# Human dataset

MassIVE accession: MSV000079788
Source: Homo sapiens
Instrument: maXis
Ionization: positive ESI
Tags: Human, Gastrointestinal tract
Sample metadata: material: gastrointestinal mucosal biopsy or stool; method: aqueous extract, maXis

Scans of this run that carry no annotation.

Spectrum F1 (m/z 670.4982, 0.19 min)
(154.0969 7%)
(228.8635 7%)
(246.9221 9%)
(270.9802 9%)
(274.9127 8%)
(290.9938 8%)
(291.9690 7%)
(343.2244 8%)
(351.7124 7%)
(352.9489 7%)
(363.9664 10%)
(371.9528 9%)
(431.3505 8%)
(435.9757 8%)
(475.9891 7%)
(477.9809 17%)
(497.7580 9%)
(500.0028 9%)
(514.0787 7%)
(517.9939 10%)
(519.9921 9%)
(537.6774 7%)
(539.9952 21%)
(540.9944 7%)
(555.7086 7%)
(575.0820 8%)
(591.7963 9%)
(602.0117 14%)
(603.7712 8%)
(608.0333 9%)
(621.6500 7%)
(622.0275 100%)
(623.0298 47%)
(624.0320 14%)
(626.9893 7%)
(657.9863 9%)

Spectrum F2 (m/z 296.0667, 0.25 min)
(53.0581 8%)
(104.1060 100%)
(124.9410 8%)
(133.0703 10%)
(147.9878 11%)
(148.0846 13%)
(150.0114 8%)
(151.1519 9%)
(152.9582 14%)
(154.0605 9%)
(158.0908 8%)
(158.9378 9%)
(158.9654 9%)
(168.9631 28%)
(169.0938 9%)
(169.9942 8%)
(170.9727 9%)
(179.0898 9%)
(179.9698 8%)
(180.0980 8%)
(180.9046 9%)
(182.9187 8%)
(185.0974 9%)
(192.1023 9%)
(195.0708 9%)
(200.9941 10%)
(203.0648 12%)
(205.0920 9%)
(212.8539 8%)
(229.9811 10%)
(230.1096 11%)
(236.9910 44%)
(242.0654 10%)
(251.9491 9%)
(291.0018 9%)
(296.0665 19%)

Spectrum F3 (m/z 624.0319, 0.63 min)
(475.9934 4%)
(477.9879 5%)
(540.0046 14%)
(558.0151 4%)
(622.0286 100%)
(624.0341 3%)

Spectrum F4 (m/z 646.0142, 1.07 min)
(167.0548 8%)
(200.1366 9%)
(249.0849 8%)
(253.0932 8%)
(259.0678 10%)
(299.7915 9%)
(305.2222 8%)
(315.1807 9%)
(319.1824 8%)
(330.0758 8%)
(330.1409 8%)
(346.9440 7%)
(377.6981 9%)
(377.8219 13%)
(398.8772 10%)
(425.7887 8%)
(447.8156 8%)
(463.8084 8%)
(482.0111 10%)
(496.1878 7%)
(497.5272 9%)
(522.8569 9%)
(532.9258 8%)
(551.6910 9%)
(560.4624 8%)
(582.0028 8%)
(585.9868 7%)
(602.9211 9%)
(608.4952 8%)
(622.0113 15%)
(642.2561 7%)
(643.7651 8%)
(643.9385 8%)
(644.0072 100%)
(644.0848 8%)
(646.0115 17%)

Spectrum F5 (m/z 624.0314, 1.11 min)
(475.9912 3%)
(477.9884 4%)
(540.0046 13%)
(558.0153 4%)
(622.0284 100%)

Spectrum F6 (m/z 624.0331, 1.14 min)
(393.9705 3%)
(477.9879 5%)
(540.0048 12%)
(558.0145 4%)
(622.0280 100%)
(624.0306 3%)

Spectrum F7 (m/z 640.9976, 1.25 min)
(126.0568 20%)
(155.9580 17%)
(186.9671 16%)
(222.9470 23%)
(232.9282 22%)
(257.9160 18%)
(271.0245 16%)
(287.9466 15%)
(298.9892 16%)
(337.9944 17%)
(340.1052 19%)
(353.0988 17%)
(373.9356 16%)
(383.1598 17%)
(387.9195 18%)
(412.0455 16%)
(426.9970 15%)
(448.9662 19%)
(449.8522 16%)
(455.9889 21%)
(461.0993 16%)
(474.8156 18%)
(484.8950 19%)
(493.1248 17%)
(507.0146 17%)
(518.3433 16%)
(537.9989 23%)
(557.5827 17%)
(582.0180 27%)
(583.0085 22%)
(597.9616 16%)
(602.0173 100%)
(603.0117 23%)
(609.5857 19%)
(621.8973 16%)
(632.9792 16%)

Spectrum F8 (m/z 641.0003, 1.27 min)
(221.0906 15%)
(241.1243 15%)
(250.9668 18%)
(259.1000 17%)
(261.7786 15%)
(284.1278 16%)
(284.8245 26%)
(287.8554 16%)
(311.0077 17%)
(371.9664 18%)
(383.9121 18%)
(395.8820 18%)
(432.0374 18%)
(473.2729 16%)
(473.8186 20%)
(475.7614 19%)
(510.4532 22%)
(513.1546 19%)
(515.0544 15%)
(517.9961 17%)
(519.6990 16%)
(520.0031 25%)
(523.1529 16%)
(535.5941 20%)
(559.4500 16%)
(562.0042 21%)
(582.0132 22%)
(597.9568 17%)
(598.0590 19%)
(602.0170 100%)
(603.0208 21%)
(603.0972 19%)
(622.0342 28%)
(629.7787 16%)
(638.0114 15%)
(641.0060 18%)

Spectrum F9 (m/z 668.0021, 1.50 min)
(125.9875 3%)
(152.0532 3%)
(211.9337 4%)
(254.9964 4%)
(299.0372 4%)
(307.0367 4%)
(323.2092 3%)
(334.9532 3%)
(350.9590 5%)
(393.9738 5%)
(415.9660 6%)
(441.4200 4%)
(441.8341 3%)
(453.8795 3%)
(457.9632 3%)
(476.0000 4%)
(477.9889 6%)
(478.9920 6%)
(481.1200 3%)
(488.3235 4%)
(498.7089 4%)
(502.7482 5%)
(525.6912 4%)
(528.3365 4%)
(531.7639 3%)
(540.0005 9%)
(541.0076 3%)
(542.0234 4%)
(567.9550 4%)
(585.8083 3%)
(599.9973 3%)
(602.0190 3%)
(621.9245 4%)
(622.0256 100%)
(623.0281 20%)
(624.0282 10%)

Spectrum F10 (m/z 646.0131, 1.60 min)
(124.0338 12%)
(125.0689 9%)
(137.0597 12%)
(152.0532 8%)
(198.0838 8%)
(214.1327 8%)
(217.0022 11%)
(220.1033 9%)
(238.1235 8%)
(252.0083 9%)
(258.1493 10%)
(302.2051 9%)
(319.2180 11%)
(335.8609 12%)
(336.9670 9%)
(347.7935 12%)
(348.0236 11%)
(387.3317 12%)
(390.7274 14%)
(394.1613 8%)
(398.0986 9%)
(426.8938 10%)
(428.4664 14%)
(449.3669 10%)
(457.7634 9%)
(501.3214 9%)
(511.9020 10%)
(541.0145 9%)
(560.2175 10%)
(581.9517 8%)
(583.1958 10%)
(602.0297 10%)
(602.1298 9%)
(603.0727 9%)
(642.7001 10%)
(644.0032 100%)

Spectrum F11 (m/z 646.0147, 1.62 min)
(108.9139 9%)
(125.9920 11%)
(127.0845 9%)
(136.0573 17%)
(152.0571 14%)
(162.0966 7%)
(225.0499 8%)
(261.1349 9%)
(269.0803 8%)
(319.1823 8%)
(320.1288 9%)
(320.1823 6%)
(337.1862 6%)
(337.7309 7%)
(341.2476 9%)
(368.8123 7%)
(370.8676 6%)
(381.8908 9%)
(390.1726 9%)
(395.8779 12%)
(405.1060 9%)
(423.9632 9%)
(429.2082 7%)
(437.9730 11%)
(442.0852 7%)
(474.6550 7%)
(482.1072 7%)
(492.8993 8%)
(502.3512 8%)
(509.0870 8%)
(602.0262 7%)
(613.6017 10%)
(622.0300 11%)
(644.0065 100%)
(644.1034 7%)
(646.0150 9%)

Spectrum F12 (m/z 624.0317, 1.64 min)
(455.9867 3%)
(477.9882 5%)
(540.0043 12%)
(558.0167 4%)
(622.0280 100%)

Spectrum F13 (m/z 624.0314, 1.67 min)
(475.9927 3%)
(477.9877 5%)
(540.0045 13%)
(558.0143 5%)
(622.0284 100%)

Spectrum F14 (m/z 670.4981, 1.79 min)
(163.9797 9%)
(186.9617 9%)
(190.0604 9%)
(268.9890 9%)
(272.1678 9%)
(302.9979 9%)
(332.9966 9%)
(340.9021 14%)
(353.9557 11%)
(355.1212 10%)
(361.1095 11%)
(400.3373 10%)
(413.9809 20%)
(417.1636 9%)
(420.8464 14%)
(432.7988 15%)
(435.2824 9%)
(439.8201 9%)
(466.3622 11%)
(468.9057 9%)
(476.8994 8%)
(483.7780 11%)
(496.5204 9%)
(507.1893 12%)
(534.7606 9%)
(539.7519 8%)
(540.0054 9%)
(570.9568 9%)
(581.9901 9%)
(584.0276 13%)
(585.9534 10%)
(602.0231 9%)
(607.7836 10%)
(622.0284 100%)
(623.0359 20%)
(624.0309 22%)

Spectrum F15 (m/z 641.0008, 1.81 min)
(140.1408 16%)
(155.1761 12%)
(201.0782 13%)
(246.0850 12%)
(269.9790 21%)
(297.1407 12%)
(308.0002 12%)
(309.9908 19%)
(310.9902 17%)
(331.9625 12%)
(334.6548 21%)
(335.0045 15%)
(405.8837 15%)
(414.9635 28%)
(437.9857 13%)
(439.0652 18%)
(455.9763 12%)
(458.0787 13%)
(478.0041 17%)
(493.7394 17%)
(503.0565 14%)
(518.0052 23%)
(521.9883 13%)
(538.0103 13%)
(541.2790 15%)
(558.1845 12%)
(562.0010 17%)
(562.0421 15%)
(569.9968 14%)
(595.2006 13%)
(602.0233 100%)
(603.0346 29%)
(617.9642 20%)
(620.6027 15%)
(637.9828 13%)
(639.2438 13%)

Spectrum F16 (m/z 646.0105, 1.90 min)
(90.0510 8%)
(131.0047 6%)
(139.0590 9%)
(152.0508 7%)
(197.0291 6%)
(244.0845 9%)
(261.0834 9%)
(292.9528 6%)
(302.0528 9%)
(316.9178 10%)
(319.8614 6%)
(327.1750 7%)
(337.2154 9%)
(338.7997 10%)
(343.1989 6%)
(348.0755 6%)
(361.7943 7%)
(386.2591 7%)
(409.0934 9%)
(422.7224 6%)
(424.2500 8%)
(430.7475 8%)
(431.9246 6%)
(459.8948 6%)
(460.0869 9%)
(463.1576 6%)
(472.1564 7%)
(499.2602 6%)
(509.1273 8%)
(530.6906 8%)
(533.2750 6%)
(554.5273 9%)
(622.0208 6%)
(640.0286 6%)
(644.0062 100%)
(646.0059 7%)

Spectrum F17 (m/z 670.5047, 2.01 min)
(112.0497 8%)
(125.0044 8%)
(125.9898 8%)
(136.0713 7%)
(152.9725 9%)
(208.0663 9%)
(218.1501 8%)
(227.9133 7%)
(247.9367 8%)
(296.8423 7%)
(311.9315 8%)
(317.1590 7%)
(332.9386 7%)
(337.2156 7%)
(347.1703 9%)
(353.9446 9%)
(362.7377 7%)
(377.9923 8%)
(417.4484 7%)
(439.8996 9%)
(448.4562 7%)
(475.7008 8%)
(477.9581 8%)
(479.0118 7%)
(483.4324 8%)
(485.6755 10%)
(492.7803 8%)
(496.0063 9%)
(539.9942 14%)
(550.8268 7%)
(575.0350 8%)
(603.0143 9%)
(615.0524 8%)
(622.0294 100%)
(623.0264 35%)
(624.0396 11%)

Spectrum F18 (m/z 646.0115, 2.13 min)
(110.1032 10%)
(112.0476 9%)
(178.0759 8%)
(188.9453 8%)
(193.0490 9%)
(257.0281 8%)
(266.0885 10%)
(269.0477 10%)
(283.3384 9%)
(299.1372 9%)
(311.1235 17%)
(319.9616 8%)
(322.9482 11%)
(332.9749 10%)
(343.1842 10%)
(346.1956 8%)
(353.8846 9%)
(356.9008 8%)
(388.0022 8%)
(416.9157 8%)
(426.2735 9%)
(432.2029 10%)
(463.0244 9%)
(469.4662 9%)
(475.9785 8%)
(487.4533 8%)
(496.1391 8%)
(518.7350 10%)
(559.7795 15%)
(581.4573 10%)
(586.2808 12%)
(602.0164 9%)
(603.0414 13%)
(623.0311 13%)
(644.0117 100%)
(644.0989 10%)

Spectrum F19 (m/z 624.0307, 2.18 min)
(393.9697 4%)
(455.9863 3%)
(475.9911 3%)
(477.9881 5%)
(540.0045 14%)
(558.0143 5%)
(622.0281 100%)

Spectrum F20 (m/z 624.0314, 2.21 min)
(475.9912 3%)
(477.9889 4%)
(540.0054 12%)
(558.0159 3%)
(622.0281 100%)

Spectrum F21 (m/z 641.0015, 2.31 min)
(131.9633 18%)
(152.0583 15%)
(203.1067 11%)
(228.9781 13%)
(240.0931 12%)
(311.9384 12%)
(334.9023 12%)
(352.1794 12%)
(373.9555 13%)
(393.1700 12%)
(394.0506 16%)
(394.9659 13%)
(410.1609 14%)
(425.2386 13%)
(427.3589 14%)
(432.9809 13%)
(444.1003 12%)
(458.0062 12%)
(471.7716 15%)
(477.9821 12%)
(520.2707 15%)
(539.9912 14%)
(541.0089 13%)
(542.0157 15%)
(547.5896 14%)
(577.2895 14%)
(582.0193 17%)
(583.0035 12%)
(591.9517 13%)
(596.0358 13%)
(602.0227 100%)
(603.0300 23%)
(619.9487 18%)
(620.9346 12%)
(622.0384 13%)
(637.9781 12%)

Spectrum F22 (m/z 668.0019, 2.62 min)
(126.0501 5%)
(129.1017 9%)
(155.0347 4%)
(201.0865 5%)
(211.1463 5%)
(236.1039 4%)
(257.9606 5%)
(317.1588 5%)
(356.1832 5%)
(356.8672 5%)
(377.1876 5%)
(380.1541 4%)
(454.5242 6%)
(455.5007 6%)
(457.9846 5%)
(477.9838 6%)
(489.0758 5%)
(503.8197 4%)
(525.2806 4%)
(526.1887 5%)
(533.7208 4%)
(540.0018 16%)
(542.0342 5%)
(563.0897 4%)
(571.6463 5%)
(577.2670 5%)
(587.7029 4%)
(599.1108 5%)
(602.0187 5%)
(605.1857 4%)
(614.4202 5%)
(622.0296 100%)
(623.0258 29%)
(655.1155 4%)
(658.6862 5%)
(667.9998 5%)

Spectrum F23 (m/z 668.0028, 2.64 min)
(141.0965 5%)
(156.0474 5%)
(167.1242 5%)
(169.1035 7%)
(217.0754 6%)
(227.0936 5%)
(243.1216 5%)
(270.0802 5%)
(298.1328 5%)
(327.1246 5%)
(330.2131 6%)
(331.1320 5%)
(355.1548 5%)
(356.1494 5%)
(372.1641 5%)
(377.7405 6%)
(400.7474 5%)
(426.0556 5%)
(432.1819 6%)
(474.4987 7%)
(482.1245 6%)
(483.5546 5%)
(484.7413 5%)
(490.0490 5%)
(494.0089 5%)
(512.7171 5%)
(540.0045 7%)
(546.3094 7%)
(551.4571 6%)
(600.9190 5%)
(602.0225 11%)
(611.6656 6%)
(619.2940 7%)
(621.8969 5%)
(622.0278 100%)
(623.0318 18%)

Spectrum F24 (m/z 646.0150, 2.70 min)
(125.0667 8%)
(139.0356 7%)
(178.0600 7%)
(197.0188 7%)
(201.0753 9%)
(226.8899 8%)
(227.0938 8%)
(244.0411 8%)
(245.1056 9%)
(253.1280 8%)
(258.1397 9%)
(258.1653 8%)
(282.1738 9%)
(286.1460 7%)
(308.9648 10%)
(320.2037 7%)
(323.1056 9%)
(356.1534 11%)
(383.8848 7%)
(396.6902 9%)
(409.0735 9%)
(432.1822 11%)
(479.2885 11%)
(482.2166 12%)
(504.1104 8%)
(510.2194 9%)
(539.1372 8%)
(546.0032 9%)
(561.2496 8%)
(588.2485 11%)
(592.2957 7%)
(599.6223 10%)
(603.7914 10%)
(622.0192 9%)
(641.8124 7%)
(644.0063 100%)

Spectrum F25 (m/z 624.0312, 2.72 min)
(475.9913 3%)
(477.9864 4%)
(540.0043 12%)
(558.0148 4%)
(622.0281 100%)

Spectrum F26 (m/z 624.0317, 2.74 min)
(393.9698 4%)
(477.9886 5%)
(540.0049 12%)
(558.0145 4%)
(622.0283 100%)

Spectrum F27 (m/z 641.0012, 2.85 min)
(102.0488 8%)
(110.0655 9%)
(129.1028 9%)
(134.0405 9%)
(155.0793 10%)
(167.1140 8%)
(174.0671 9%)
(182.1303 9%)
(224.0984 9%)
(226.1649 9%)
(232.1239 8%)
(240.0129 9%)
(329.1472 9%)
(329.9577 9%)
(341.1299 8%)
(355.1774 8%)
(398.7102 9%)
(408.4899 9%)
(420.2382 8%)
(428.8701 10%)
(457.9975 11%)
(509.1094 9%)
(511.3752 9%)
(515.7636 9%)
(518.0045 9%)
(522.2245 8%)
(540.0258 10%)
(562.0089 9%)
(569.1890 9%)
(571.3253 13%)
(576.7635 9%)
(582.0190 14%)
(602.0213 100%)
(610.9572 8%)
(619.9778 10%)
(622.0141 9%)

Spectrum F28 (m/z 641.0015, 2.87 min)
(125.9973 15%)
(128.0871 13%)
(131.0753 14%)
(151.0975 15%)
(158.0201 14%)
(240.1454 14%)
(258.1395 14%)
(285.1703 14%)
(319.1964 18%)
(350.2062 18%)
(360.1455 14%)
(370.1205 14%)
(370.1932 14%)
(379.1729 15%)
(396.0361 15%)
(400.1680 13%)
(431.1233 14%)
(432.3018 13%)
(436.8490 16%)
(444.9225 17%)
(468.4487 14%)
(470.2294 13%)
(479.8024 15%)
(493.2088 14%)
(514.8959 15%)
(518.0187 21%)
(521.7604 15%)
(540.0056 19%)
(546.3047 16%)
(571.3215 15%)
(582.0176 18%)
(591.2882 15%)
(602.0219 100%)
(603.0294 38%)
(619.9876 15%)
(638.6696 18%)

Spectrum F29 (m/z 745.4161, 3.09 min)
(147.0784 9%)
(156.0849 7%)
(192.0825 8%)
(216.0944 7%)
(225.1293 7%)
(244.1252 7%)
(253.1696 9%)
(259.1096 8%)
(268.0857 6%)
(317.1130 8%)
(344.9749 7%)
(353.1439 7%)
(366.1801 7%)
(382.2001 7%)
(399.2308 13%)
(432.4762 6%)
(451.9652 7%)
(478.4221 8%)
(486.2547 7%)
(553.3568 7%)
(578.4525 8%)
(580.8099 8%)
(590.9695 7%)
(602.0222 9%)
(611.1462 7%)
(613.3656 6%)
(617.3593 9%)
(622.0333 24%)
(629.9589 10%)
(665.3130 7%)
(669.2974 8%)
(696.8116 7%)
(701.3785 7%)
(705.9686 15%)
(727.4086 7%)
(745.4229 100%)

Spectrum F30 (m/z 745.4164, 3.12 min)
(197.1243 13%)
(201.0811 15%)
(212.1599 14%)
(229.1409 13%)
(241.1274 16%)
(243.1379 13%)
(322.6623 14%)
(347.2594 20%)
(357.1646 14%)
(399.2154 13%)
(428.6727 17%)
(438.0566 13%)
(444.5131 14%)
(449.1017 13%)
(467.1364 13%)
(467.3730 14%)
(525.9564 13%)
(531.8470 19%)
(537.7658 13%)
(566.2919 13%)
(572.7656 13%)
(573.5089 16%)
(594.5600 14%)
(601.1586 13%)
(602.0256 14%)
(612.3456 14%)
(615.1116 15%)
(615.4374 13%)
(617.3438 16%)
(621.3864 13%)
(622.0251 17%)
(650.2858 14%)
(705.9822 15%)
(738.5001 13%)
(742.1932 13%)
(745.4165 100%)

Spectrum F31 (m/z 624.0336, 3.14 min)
(393.9691 4%)
(475.9904 4%)
(477.9889 5%)
(540.0056 13%)
(558.0161 4%)
(622.0281 100%)

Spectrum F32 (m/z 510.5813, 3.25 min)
(102.0533 28%)
(110.0696 91%)
(136.0755 100%)
(154.0582 21%)
(155.0812 27%)
(157.1290 28%)
(167.0831 19%)
(172.0763 29%)
(173.0911 42%)
(175.1165 98%)
(181.1081 35%)
(187.0693 19%)
(192.0753 19%)
(193.0987 31%)
(209.1047 29%)
(221.0936 25%)
(228.1281 28%)
(231.0788 23%)
(247.1065 21%)
(258.1090 25%)
(266.1203 44%)
(267.1175 21%)
(269.1378 27%)
(287.1352 40%)
(304.1590 28%)
(337.1902 24%)
(350.1318 19%)
(367.1655 22%)
(377.1866 22%)
(395.1638 26%)
(408.2315 24%)
(417.2446 25%)
(436.2261 52%)
(438.2145 21%)
(488.2803 40%)
(489.2825 30%)

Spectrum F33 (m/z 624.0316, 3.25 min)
(475.9919 3%)
(477.9876 4%)
(540.0049 11%)
(558.0127 4%)
(622.0285 100%)

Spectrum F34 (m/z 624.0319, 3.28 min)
(477.9886 5%)
(540.0044 13%)
(558.0134 3%)
(622.0280 100%)

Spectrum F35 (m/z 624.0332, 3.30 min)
(477.9880 5%)
(540.0049 12%)
(558.0146 4%)
(622.0289 100%)

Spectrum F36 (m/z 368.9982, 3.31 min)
(71.9907 8%)
(117.0343 21%)
(118.0391 8%)
(129.0989 16%)
(136.0782 8%)
(137.0597 9%)
(142.0438 8%)
(145.0268 41%)
(149.0581 13%)
(159.0050 9%)
(168.0051 11%)
(177.0538 100%)
(178.0560 12%)
(230.8551 10%)
(243.1403 8%)
(271.9248 10%)
(273.9469 10%)
(281.3252 8%)
(295.1575 8%)
(297.9893 8%)
(299.9879 8%)
(309.9448 8%)
(313.9391 9%)
(320.2036 8%)
(329.9546 8%)
(336.0907 8%)
(341.2402 8%)
(350.9591 7%)

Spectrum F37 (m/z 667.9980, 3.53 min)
(129.1006 11%)
(129.8774 8%)
(143.1180 12%)
(157.0955 8%)
(174.0593 7%)
(211.1436 7%)
(235.1223 7%)
(269.1651 7%)
(287.1198 11%)
(288.0446 8%)
(319.3959 8%)
(331.9443 11%)
(338.1699 7%)
(393.9765 8%)
(398.0948 8%)
(466.2420 7%)
(477.1647 8%)
(477.7099 7%)
(481.2295 7%)
(502.2400 8%)
(509.2489 11%)
(513.1142 8%)
(518.2438 7%)
(539.9941 13%)
(540.0228 10%)
(571.3280 7%)
(588.1522 7%)
(589.1469 7%)
(601.2863 8%)
(610.3035 7%)
(614.5638 7%)
(622.0260 100%)
(623.0243 18%)
(623.5811 8%)
(633.9011 7%)
(665.8622 7%)

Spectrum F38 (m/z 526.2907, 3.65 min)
(76.9730 42%)
(98.0576 42%)
(99.0554 47%)
(104.0531 67%)
(110.0698 54%)
(115.0464 37%)
(123.9297 38%)
(129.1021 42%)
(132.1052 39%)
(143.0800 39%)
(154.0453 37%)
(189.0844 49%)
(199.1064 39%)
(201.1122 39%)
(218.0826 51%)
(230.0730 40%)
(232.8433 43%)
(235.0289 37%)
(250.9481 37%)
(312.0959 37%)
(335.0156 39%)
(339.2243 37%)
(356.2062 42%)
(359.1156 39%)
(365.1184 42%)
(371.1815 37%)
(375.2810 37%)
(376.0679 37%)
(394.9799 38%)
(399.6650 42%)
(427.9438 39%)
(435.7023 43%)
(477.7781 48%)
(496.2680 37%)
(502.2357 52%)
(526.2893 100%)

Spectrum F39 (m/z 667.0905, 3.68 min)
(129.1051 11%)
(171.1129 11%)
(187.0671 14%)
(187.1136 18%)
(204.1094 10%)
(210.1212 10%)
(227.0670 13%)
(240.1107 12%)
(245.0804 16%)
(245.1930 10%)
(259.0649 13%)
(283.1712 12%)
(286.0963 11%)
(301.8456 11%)
(304.1091 14%)
(316.1106 32%)
(327.1394 12%)
(350.2477 12%)
(367.2203 10%)
(386.1970 10%)
(394.6754 11%)
(396.2189 10%)
(436.0887 11%)
(450.0679 11%)
(511.7449 14%)
(551.7476 11%)
(557.2213 11%)
(559.3139 13%)
(561.2642 11%)
(580.2827 12%)
(602.0202 11%)
(602.9364 11%)
(616.8061 11%)
(622.0206 100%)
(623.0302 21%)
(651.9670 11%)

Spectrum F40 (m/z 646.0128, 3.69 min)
(110.0716 37%)
(129.0993 20%)
(130.0612 19%)
(146.0582 13%)
(150.0647 15%)
(156.0826 13%)
(159.1106 13%)
(167.1035 14%)
(199.1048 13%)
(201.1235 16%)
(215.1330 13%)
(264.1490 13%)
(276.8967 13%)
(312.1532 13%)
(312.6773 15%)
(349.1767 19%)
(366.1532 13%)
(370.6764 14%)
(380.1818 13%)
(388.7434 13%)
(403.6977 16%)
(410.0162 13%)
(490.5740 15%)
(517.2161 15%)
(532.3155 17%)
(543.1933 15%)
(547.2549 13%)
(561.3019 13%)
(563.0621 13%)
(578.7686 13%)
(589.7850 14%)
(594.7204 13%)
(603.0458 13%)
(607.5585 13%)
(617.1620 14%)
(644.0101 100%)
